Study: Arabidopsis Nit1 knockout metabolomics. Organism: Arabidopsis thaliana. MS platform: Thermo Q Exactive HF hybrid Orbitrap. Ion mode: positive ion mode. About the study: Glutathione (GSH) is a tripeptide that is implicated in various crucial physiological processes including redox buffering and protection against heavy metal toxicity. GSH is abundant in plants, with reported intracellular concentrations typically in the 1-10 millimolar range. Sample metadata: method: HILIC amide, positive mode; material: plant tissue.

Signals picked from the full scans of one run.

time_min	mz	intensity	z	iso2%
8.77	244.2022	2.3e6	-	-
8.77	337.1608	1.9e6	1	-
8.77	322.1070	1.2e6	-	-
8.77	389.1555	1.0e6	-	-
8.78	279.1686	1.0e6	-	-
8.78	344.1389	1.9e6	-	-
8.79	280.1030	8.2e6	1	-
8.79	221.1134	7.3e6	1	-
8.79	234.0974	4.8e6	1	-
8.79	88.0758	4.1e6	1	-
8.79	277.1873	3.6e6	1	-
8.79	246.0611	2.6e6	1	-
8.79	118.0863	2.5e6	-	-
8.79	74.0965	2.1e6	-	-
8.79	321.1296	1.7e6	-	-
8.79	230.1866	1.6e6	-	-
8.79	291.1190	1.5e6	-	-
8.79	333.1771	1.5e6	-	-
8.79	172.0718	1.4e6	-	-
8.79	204.1477	1.2e6	-	-
8.79	124.0871	1.1e6	-	-
8.79	428.0985	1.0e6	-	-
8.79	262.0924	9.6e5	-	-
8.80	72.0808	4.0e6	-	-
8.81	288.1293	1.3e6	-	-
8.82	286.1134	1.3e6	-	-
8.82	97.0761	5.6e6	-	-
8.82	129.3132	4.5e6	1	-
8.82	132.9818	4.4e6	-	-
8.83	178.0355	7.2e6	-	-
8.83	524.5214	6.5e6	-	-
8.83	66.0684	6.5e6	-	-
8.83	129.3152	4.2e6	1	-
8.83	360.1503	3.8e6	-	-
8.83	615.2418	2.1e6	-	-
8.83	73.0636	1.5e6	-	-
8.83	129.8767	1.3e6	-	-
8.84	131.5428	4.8e6	-	-
8.84	130.7170	4.6e6	-	-
8.84	115.0996	3.3e6	-	-
8.84	325.2506	2.1e6	-	-
8.84	189.1731	2.0e6	-	-
8.84	132.9837	3.9e6	-	-
8.85	114.1047	3.9e6	-	-
8.85	173.0211	3.8e6	-	-
8.85	98.9843	1.5e6	-	-
8.85	146.1653	1.3e6	-	-
8.85	577.4695	1.2e6	-	-
8.86	131.1201	5.1e6	-	-
8.86	248.2082	1.5e6	-	-
8.86	263.0336	1.0e6	-	-
8.86	202.1915	8.6e6	1	-
8.86	162.0762	7.3e6	-	-
8.86	333.2723	2.6e6	-	-
8.86	297.2280	2.6e6	-	-
8.86	433.2649	2.2e6	-	-
8.87	180.0868	6.9e6	-	-
8.87	261.2513	2.7e6	-	-
8.87	131.1115	1.6e6	-	-
8.89	348.0706	4.8e6	1	-
8.89	74.0965	1.9e6	-	-
8.89	232.2023	1.1e6	-	-
8.89	180.0324	1.0e6	-	-
8.89	217.0821	1.3e6	-	-
8.90	141.0005	2.0e6	-	-
8.91	151.6256	2.1e6	2	-
8.91	233.1610	1.6e6	-	-
8.91	287.1352	1.2e6	-	-
8.91	336.0959	1.1e6	-	-
8.92	100.0758	7.5e6	-	-
8.92	301.1146	3.2e6	1	-
8.92	204.1477	1.5e6	-	-
8.93	170.0925	6.1e6	1	-
8.93	244.2023	1.5e6	-	-
8.93	172.0718	1.5e6	-	-
8.93	234.0976	1.4e6	-	-
8.93	176.1031	1.1e6	-	-
8.94	161.1398	7.4e6	1	-
8.94	471.1041	6.3e6	1	11
8.94	252.1079	3.9e6	1	-
8.94	168.9898	2.4e6	-	-
8.95	258.1104	7.2e6	1	-
8.95	615.1755	2.2e6	1	-
8.95	77.0211	1.8e6	-	-
8.95	296.1343	1.6e6	1	-
8.95	187.1443	1.4e6	-	-
8.95	198.0890	1.3e6	-	-
8.95	179.0485	1.2e6	-	-
8.95	77.0225	1.1e6	-	-
8.96	353.1557	4.0e6	1	-
8.96	133.0608	3.3e6	-	-
8.96	282.1185	2.8e6	1	-
8.96	286.1136	2.4e6	1	-
8.96	330.0734	2.0e6	-	-
8.96	288.0652	1.5e6	-	-
8.96	338.1085	1.5e6	-	-
8.96	346.0475	1.2e6	-	-
8.96	76.0394	1.1e6	-	-
8.96	296.0977	1.1e6	-	-
8.97	130.0500	7.4e6	1	-
8.97	251.0698	4.9e6	1	-
8.97	100.0758	7.5e6	-	-
8.97	174.1603	6.2e6	1	-
8.98	231.0978	5.5e6	1	-
8.98	325.0435	2.7e6	1	-
8.98	156.0421	1.7e6	-	-
8.98	321.1296	1.0e6	-	-
8.99	205.0822	6.2e6	1	-
8.99	170.0578	6.1e6	1	-
8.99	289.1510	3.3e6	1	-
8.99	77.2806	2.4e6	-	-
8.99	256.1295	1.7e6	-	-
9.00	273.1084	3.3e6	1	-
9.00	77.2820	1.6e6	-	-
9.00	746.2355	1.2e6	1	-
9.00	288.2287	9.9e5	-	-
9.01	219.1705	4.5e6	1	-
9.01	258.1452	3.4e6	1	-
9.01	245.0902	1.1e6	-	-
9.01	266.0748	9.6e5	-	-
9.01	61.0229	9.5e5	-	-
9.02	193.1317	7.5e6	2	-
9.02	61.0219	1.3e6	-	-
9.02	199.1316	1.6e6	-	-
9.03	188.1506	5.3e6	-	-
9.03	187.0712	3.0e6	-	-
9.03	339.1085	2.5e6	-	-
9.04	206.1522	7.8e6	2	-
9.04	492.1955	6.3e6	1	-
9.04	353.1240	5.5e6	1	-
9.04	206.0551	2.7e6	-	-
9.04	184.0256	2.2e6	-	-
9.05	550.2058	4.1e6	1	-
9.05	91.7829	2.4e6	-	-
9.05	222.0294	2.2e6	-	-
9.05	187.1642	1.7e6	-	-
9.05	91.7847	1.4e6	-	-
9.06	233.1610	5.7e6	1	-
9.06	184.7608	2.0e6	-	-
9.06	183.3907	1.7e6	-	-
9.07	183.3878	2.6e6	-	-
9.07	184.7638	2.3e6	-	-
9.07	181.0590	2.3e6	-	-
9.07	187.1614	2.2e6	-	-
9.07	104.1071	2.0e6	-	-
9.07	124.9999	5.7e6	-	-
9.07	185.0708	5.1e6	-	-
9.07	91.0582	3.9e6	-	-
9.07	119.0532	2.8e6	-	-
9.07	136.0574	2.5e6	-	-
9.07	86.0965	2.5e6	-	-
9.07	189.1732	1.8e6	-	-
9.07	181.0618	1.8e6	-	-
9.07	171.1495	1.5e6	-	-
9.08	304.1507	1.8e6	-	-
9.08	135.0419	1.5e6	-	-
9.08	70.0289	1.3e6	-	-
9.09	233.6551	1.4e6	-	-
9.09	117.0377	1.1e6	-	-
9.09	162.0761	3.2e6	-	-
9.09	282.1185	1.6e6	-	-
9.10	77.2820	4.9e6	-	-
9.10	219.0977	4.1e6	-	-
9.10	180.0868	3.2e6	-	-
9.10	261.0543	2.1e6	-	-
9.10	323.1089	1.9e6	-	-
9.10	166.0711	9.6e5	-	-
9.11	129.3133	1.2e6	-	-
9.11	255.0979	9.9e5	-	-
9.11	77.2806	7.7e6	-	-
9.11	72.0809	5.5e6	-	-
9.11	300.1195	4.0e6	1	-
9.11	359.2281	2.5e6	-	-
9.11	260.1973	2.2e6	-	-
9.11	60.0559	1.9e6	-	-
9.11	97.0761	1.6e6	-	-
9.11	132.9824	1.0e6	-	-
9.12	98.9842	8.6e6	-	-
9.12	142.0265	4.9e6	-	-
9.12	163.0714	1.9e6	-	-
9.12	225.0870	1.7e6	-	-
9.12	337.1609	1.5e6	-	-
9.13	172.1207	5.6e6	2	-
9.13	343.2342	3.4e6	1	-
9.13	133.0608	2.9e6	-	-
9.13	174.1602	1.4e6	-	-
9.15	324.1290	2.1e6	-	-
9.16	252.1078	4.6e6	1	-
9.16	188.1507	1.1e6	-	-
9.16	270.1005	1.1e6	-	-
9.16	372.2007	1.0e6	-	-
9.17	321.1295	5.5e6	1	-
9.17	360.1503	2.3e6	1	-
9.17	276.1191	2.1e6	-	-
9.17	189.8766	1.1e6	-	-
9.17	130.0864	8.5e6	-	-
9.17	84.0808	2.9e6	-	-
9.17	186.0209	1.0e6	-	-
9.17	129.0659	9.5e5	-	-
9.18	220.0818	8.1e6	-	-
9.18	128.0707	5.8e6	1	-
9.18	190.1574	4.8e6	-	-
9.18	233.1610	1.9e6	-	-
9.18	144.1383	1.1e6	-	-
9.18	192.3797	1.1e6	-	-
9.19	98.9843	5.1e6	-	-
9.19	184.0280	1.5e6	-	-
9.19	278.1065	1.3e6	-	-
9.19	124.0959	1.2e6	-	-
9.20	244.1659	1.3e6	-	-
9.21	100.0758	6.7e6	-	-
9.21	238.0923	6.5e6	-	-
9.21	259.0927	5.8e6	1	-
9.21	434.1871	5.4e6	1	3
9.21	232.0817	1.6e6	-	-
9.21	266.0874	1.3e6	-	-
9.21	61.0399	1.2e6	-	-
9.21	255.1077	1.1e6	-	-
9.21	274.0923	1.1e6	-	-
9.21	550.1982	1.1e6	-	-
9.21	395.1301	1.1e6	-	-
9.21	211.0714	1.0e6	-	-
9.21	417.1606	1.5e6	-	-
9.21	439.1425	1.3e6	-	-
9.22	256.0853	6.1e6	1	-
9.23	177.0871	1.4e6	-	-
9.23	173.1398	9.5e5	-	-
9.23	118.0864	2.8e6	-	-
9.23	492.1926	1.2e6	-	-
9.24	260.1719	2.0e6	1	-
9.24	184.0659	1.5e6	-	-
9.25	77.5266	1.9e6	-	-
9.25	184.0639	1.3e6	-	-
9.26	263.0877	2.2e6	-	-
9.26	293.0981	1.9e6	-	-
9.26	184.0835	1.4e6	-	-
9.26	77.5280	1.2e6	-	-
9.26	88.0758	3.9e6	-	-
9.26	247.1402	1.1e6	-	-
9.27	338.1560	5.0e6	1	-
9.27	275.1352	4.0e6	1	-
9.28	118.0652	1.9e6	-	-
9.28	431.2616	9.6e5	-	-
9.28	204.0868	3.4e6	1	-
9.29	307.0962	5.4e6	1	-
9.29	263.1716	4.3e6	-	-
9.29	364.1175	2.2e6	-	-
9.29	470.1444	1.2e6	1	-
9.30	72.0809	5.4e6	-	-
9.30	295.0598	2.5e6	1	-
9.30	296.0298	1.2e6	-	-
9.30	205.0821	8.2e6	1	-
9.32	103.0584	8.1e6	1	-
9.32	74.0601	3.7e6	-	-
9.33	100.0758	7.4e6	-	-
9.33	165.0737	3.1e6	-	-
9.33	74.0238	1.8e6	-	-
9.33	347.1403	1.8e6	1	-
9.34	111.0554	1.4e6	-	-
9.34	302.0638	1.3e6	-	-
9.36	157.0744	2.2e6	-	-
9.36	170.0925	7.5e6	1	-
9.36	118.0863	3.1e6	-	-
9.36	367.1398	1.7e6	-	-
9.36	259.1291	1.7e6	1	-
9.36	284.0532	1.2e6	-	-
9.36	219.0977	1.0e6	-	-
9.37	342.1399	6.1e6	1	-
9.37	343.1239	6.0e6	1	-
9.37	365.1057	1.7e6	-	-
9.37	406.1461	1.7e6	-	-
9.37	181.0707	1.2e6	-	-
9.38	277.1510	4.5e6	1	-
9.39	307.1978	4.4e6	1	-
9.39	248.1971	1.4e6	-	-
9.39	70.0648	1.2e6	-	-
9.39	293.1821	1.1e6	-	-
9.39	132.1326	1.3e6	-	-
9.40	174.4842	2.6e6	-	-
9.40	175.7573	2.5e6	-	-
9.41	70.0654	4.0e6	-	-
9.41	373.2447	1.8e6	-	-
9.41	157.1084	1.4e6	-	-
9.41	197.1013	1.1e6	-	-
9.41	116.0707	8.5e6	1	-
9.41	158.0925	7.3e6	1	-
9.41	523.3429	6.7e6	1	-
9.41	172.3214	2.7e6	-	-
9.41	177.9848	2.7e6	-	-
9.41	697.4544	1.2e6	-	-
9.41	87.3058	1.2e6	-	-
9.42	187.1261	1.2e6	-	-
9.43	191.0663	1.2e6	-	-
9.44	175.0754	2.8e6	-	-
9.45	112.0870	1.2e6	-	-
9.45	609.2611	1.0e6	-	-
9.45	261.0374	9.9e5	-	-
9.46	243.0267	6.0e6	1	-
9.46	174.4840	1.9e6	-	-
9.46	306.2027	1.8e6	-	-
9.46	278.0641	1.4e6	-	-
9.46	260.0534	1.4e6	-	-
9.46	292.1980	1.1e6	-	-
9.46	325.1132	2.7e6	-	-
9.46	114.1027	2.5e6	-	-
9.46	85.0285	2.2e6	-	-
9.46	97.0286	2.2e6	-	-
9.46	343.1239	2.0e6	-	-
9.46	72.0809	1.9e6	-	-
9.46	145.0496	1.7e6	-	-
9.46	127.0391	1.6e6	-	-
9.46	205.1299	1.3e6	-	-
9.46	415.2557	1.2e6	-	-
9.46	163.0602	1.2e6	-	-
9.46	218.1503	1.1e6	-	-
9.46	120.0656	9.7e5	-	-
9.46	679.2883	9.6e5	-	-
9.47	100.0758	6.7e6	-	-
9.47	342.1400	1.2e6	-	-
9.48	244.0931	3.4e6	1	-
9.48	221.1498	2.1e6	-	-
9.48	337.1971	1.9e6	-	-
9.48	275.0529	1.5e6	-	-
9.48	246.1815	1.3e6	-	-
9.49	84.0808	3.9e6	-	-
9.50	276.1193	1.6e6	1	-
9.50	84.0809	6.0e6	1	-
9.50	129.1023	1.9e6	-	-
9.50	786.1650	1.4e6	1	-
9.50	284.0801	1.0e6	-	-
9.51	355.1550	4.0e6	1	-
9.51	307.1614	2.1e6	-	-
9.52	304.2234	3.4e6	1	-
9.52	289.1510	1.5e6	-	-
9.53	351.1879	1.8e6	-	-
9.53	318.2027	2.5e6	-	-
9.54	203.1028	4.1e6	1	-
9.54	70.0652	4.0e6	-	-
9.54	74.0965	2.0e6	-	-
9.55	393.2348	4.3e6	1	-
9.55	316.1635	1.2e6	-	-
9.55	130.0864	8.2e6	-	-
9.56	70.0653	6.6e6	1	-
9.56	260.0533	5.9e6	1	-
9.56	88.0758	4.0e6	-	-
9.56	409.2295	1.6e6	-	-
9.56	134.0944	1.3e6	-	-
9.57	146.1653	5.2e6	1	-
9.57	301.2237	4.1e6	1	-
9.57	273.1196	2.6e6	1	-
9.57	98.9843	2.2e6	-	-
9.57	146.0813	1.9e6	-	-
9.57	293.2339	1.0e6	-	-
9.58	278.0638	2.0e6	1	-
9.59	102.0551	7.9e6	-	-
9.59	264.1921	1.0e6	-	-
9.60	247.1403	2.3e6	1	-
9.60	237.0161	2.0e6	-	-
9.60	273.0372	1.6e6	-	-
9.60	375.1988	1.4e6	-	-
9.61	204.1345	2.9e6	1	10
9.61	219.0055	1.6e6	-	-
9.61	424.1023	4.8e6	1	2
9.61	262.1036	3.1e6	1	-
9.61	275.1239	1.1e6	-	-
9.62	358.1612	1.9e6	-	-
9.62	73.2938	1.8e6	-	-
9.62	73.2951	1.1e6	-	-
9.62	219.1342	9.5e5	-	-
9.63	100.0758	7.2e6	-	-
9.63	435.1370	2.3e6	1	-
9.63	138.0894	2.1e6	-	-
9.63	70.0653	1.0e6	-	-
9.64	378.1155	1.7e6	1	-
9.64	119.0816	1.2e6	-	-
9.65	88.0758	4.5e6	-	-
9.65	264.1081	1.5e6	1	-
9.66	360.1504	5.6e6	1	3
9.66	471.1826	2.6e6	1	3
9.66	118.0652	1.8e6	1	-
9.66	343.1240	1.3e6	-	-
9.66	246.0973	1.1e6	-	-
9.66	365.1058	9.6e5	-	-
9.66	286.1400	2.1e6	1	12
9.67	100.0758	7.0e6	-	-
9.67	123.0553	2.2e6	1	-
9.68	359.1753	1.0e6	1	-
9.69	123.0554	4.3e6	1	-
9.69	332.5621	4.2e6	2	-
9.69	315.1852	1.3e6	1	-
9.69	298.0970	1.1e6	-	-
9.69	136.0619	1.1e6	-	-
9.69	302.1172	1.1e6	-	-
9.69	264.1920	1.0e6	-	-
9.69	98.9843	6.8e6	-	-
9.69	248.0880	1.5e6	-	-
9.69	211.0644	9.8e5	-	-
9.71	147.0765	8.2e6	1	-
9.71	116.0709	3.2e6	-	-
9.71	84.0445	2.3e6	-	-
